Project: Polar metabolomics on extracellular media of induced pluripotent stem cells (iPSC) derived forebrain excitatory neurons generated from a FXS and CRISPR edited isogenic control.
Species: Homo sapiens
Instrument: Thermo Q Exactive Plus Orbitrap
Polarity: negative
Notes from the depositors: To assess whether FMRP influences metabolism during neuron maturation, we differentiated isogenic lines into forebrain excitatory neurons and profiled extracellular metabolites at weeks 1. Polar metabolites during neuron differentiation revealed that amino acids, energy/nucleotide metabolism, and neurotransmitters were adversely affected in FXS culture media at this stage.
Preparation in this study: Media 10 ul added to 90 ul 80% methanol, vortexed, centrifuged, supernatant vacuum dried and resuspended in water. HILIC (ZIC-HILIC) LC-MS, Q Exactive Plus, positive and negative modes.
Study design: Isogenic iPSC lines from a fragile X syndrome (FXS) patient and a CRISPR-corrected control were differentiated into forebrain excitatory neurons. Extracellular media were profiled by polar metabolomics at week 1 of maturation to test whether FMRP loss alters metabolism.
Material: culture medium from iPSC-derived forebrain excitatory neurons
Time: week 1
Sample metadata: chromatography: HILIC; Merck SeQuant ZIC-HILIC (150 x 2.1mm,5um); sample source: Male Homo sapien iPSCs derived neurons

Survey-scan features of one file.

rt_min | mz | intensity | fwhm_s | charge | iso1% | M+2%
4.20 | 182.046 | 1.4e5 | 117 | - | - | -
4.20 | 115.029 | 1.3e5 | 97 | - | - | -
4.20 | 215.104 | 6.3e4 | 46 | - | - | -
4.20 | 312.011 | 5.9e4 | 74 | - | - | -
4.20 | 123.038 | 5.8e4 | 16 | - | - | -
4.20 | 174.030 | 5.6e4 | 20 | - | - | -
4.20 | 186.067 | 5.6e4 | 48 | - | - | -
4.20 | 137.009 | 4.6e4 | 52 | - | - | -
4.20 | 197.046 | 4.6e4 | 6 | - | - | -
4.20 | 137.940 | 4.4e4 | 12 | - | - | -
4.20 | 192.088 | 4.4e4 | 12 | - | - | -
4.20 | 182.056 | 3.9e4 | 10 | - | - | -
4.20 | 163.025 | 3.5e4 | 7 | - | - | -
4.20 | 228.100 | 3.0e4 | 4 | - | - | -
4.20 | 293.116 | 2.9e4 | 4 | - | - | -
4.20 | 224.069 | 2.9e4 | 4 | - | - | -
4.23 | 215.057 | 6.6e4 | 105 | - | - | -
4.23 | 122.966 | 6.1e4 | 45 | - | - | -
4.23 | 271.095 | 5.0e4 | 42 | - | - | -
4.23 | 145.059 | 4.1e4 | 10 | - | - | -
4.23 | 292.132 | 3.7e4 | 32 | - | - | -
4.23 | 234.077 | 3.6e4 | 22 | - | - | -
4.25 | 136.039 | 5.4e4 | 43 | - | - | -
4.25 | 290.029 | 2.8e4 | 6 | - | - | -
4.27 | 138.019 | 7.7e4 | 161 | - | - | -
4.27 | 136.998 | 6.6e4 | 62 | - | - | -
4.27 | 165.018 | 4.8e4 | 13 | - | - | -
4.27 | 154.946 | 4.1e4 | 6 | - | - | -
4.30 | 103.039 | 6.5e4 | 30 | - | - | -
4.30 | 96.044 | 5.6e4 | 39 | - | - | -
4.30 | 84.044 | 4.9e4 | 17 | - | - | -
4.30 | 80.010 | 4.7e4 | 7 | - | - | -
4.30 | 83.032 | 4.5e4 | 6 | - | - | -
4.30 | 170.081 | 4.3e4 | 7 | - | - | -
4.30 | 334.897 | 4.0e4 | 9 | - | - | -
4.30 | 140.107 | 4.0e4 | 9 | - | - | -
4.32 | 124.014 | 5.2e4 | 9 | - | - | -
4.32 | 260.094 | 5.0e4 | 18 | - | - | -
4.32 | 112.003 | 3.9e4 | 7 | - | - | -
4.32 | 163.014 | 3.7e4 | 7 | - | - | -
4.32 | 99.924 | 3.6e4 | 6 | - | - | -
4.35 | 217.084 | 6.5e4 | 38 | - | - | -
4.35 | 149.071 | 5.8e4 | 25 | - | - | -
4.35 | 211.097 | 5.8e4 | 93 | - | - | -
4.35 | 137.939 | 4.8e4 | 14 | - | - | -
4.35 | 96.019 | 4.1e4 | 7 | - | - | -
4.35 | 140.071 | 3.6e4 | 6 | - | - | -
4.35 | 128.071 | 3.6e4 | 9 | - | - | -
4.35 | 205.109 | 3.2e4 | 6 | - | - | -
4.37 | 93.027 | 5.0e4 | 25 | - | - | -
4.37 | 178.081 | 4.2e4 | 6 | - | - | -
4.37 | 151.039 | 4.1e4 | 12 | - | - | -
4.37 | 117.927 | 3.0e4 | 9 | - | - | -
4.40 | 124.059 | 5.0e4 | 33 | - | - | -
4.40 | 211.082 | 3.9e4 | 9 | - | - | -
4.40 | 305.079 | 3.7e4 | 19 | - | - | -
4.40 | 88.011 | 3.3e4 | 9 | - | - | -
4.42 | 144.019 | 1.1e5 | 95 | - | - | -
4.42 | 106.044 | 7.3e4 | 10 | - | - | -
4.42 | 199.098 | 5.6e4 | 33 | - | - | -
4.42 | 72.008 | 5.0e4 | 52 | - | - | -
4.42 | 174.086 | 3.8e4 | 23 | - | - | -
4.42 | 188.065 | 3.5e4 | 6 | - | - | -
4.42 | 235.083 | 2.9e4 | 4 | - | - | -
4.44 | 108.044 | 7.6e4 | 30 | - | - | -
4.44 | 181.051 | 7.4e4 | 47 | - | - | -
4.44 | 115.058 | 6.9e4 | 26 | - | - | -
4.44 | 224.057 | 5.2e4 | 46 | - | - | -
4.47 | 110.975 | 2.0e5 | 13 | - | - | -
4.47 | 140.071 | 4.0e4 | 9 | - | - | -
4.47 | 214.092 | 4.0e4 | 12 | - | - | -
4.47 | 281.108 | 1.0e5 | 43 | - | - | -
4.49 | 400.112 | 1.1e5 | 29 | - | - | -
4.49 | 151.070 | 6.8e4 | 29 | - | - | -
4.49 | 139.014 | 6.4e4 | 110 | - | - | -
4.49 | 198.088 | 6.4e4 | 13 | - | - | -
4.49 | 256.120 | 5.0e4 | 20 | - | - | -
4.49 | 194.056 | 4.1e4 | 12 | - | - | -
4.49 | 260.052 | 3.8e4 | 7 | - | - | -
4.49 | 299.126 | 3.1e4 | 4 | - | - | -
4.49 | 185.154 | 3.0e4 | 9 | - | - | -
4.52 | 195.067 | 7.4e4 | 108 | - | - | -
4.52 | 79.956 | 5.7e4 | 39 | - | - | -
4.52 | 130.050 | 4.5e4 | 12 | - | - | -
4.52 | 208.062 | 4.5e4 | 13 | - | - | -
4.52 | 258.111 | 3.2e4 | 4 | - | - | -
4.54 | 141.020 | 5.3e4 | 36 | - | - | -
4.54 | 190.081 | 5.2e4 | 22 | - | - | -
4.54 | 163.112 | 5.1e4 | 43 | - | - | -
4.54 | 124.039 | 5.0e4 | 16 | - | - | -
4.54 | 103.029 | 4.1e4 | 7 | - | - | -
4.54 | 279.112 | 3.7e4 | 4 | - | - | -
4.54 | 259.120 | 3.2e4 | 17 | - | - | -
4.56 | 106.036 | 8.9e4 | 20 | - | - | -
4.56 | 106.043 | 7.7e4 | 17 | - | - | -
4.56 | 180.041 | 6.9e4 | 40 | - | - | -
4.56 | 197.057 | 6.8e4 | 9 | - | - | -
4.56 | 192.077 | 6.2e4 | 39 | - | - | -
4.56 | 216.052 | 6.0e4 | 20 | - | - | -
4.56 | 215.068 | 6.0e4 | 38 | - | - | -
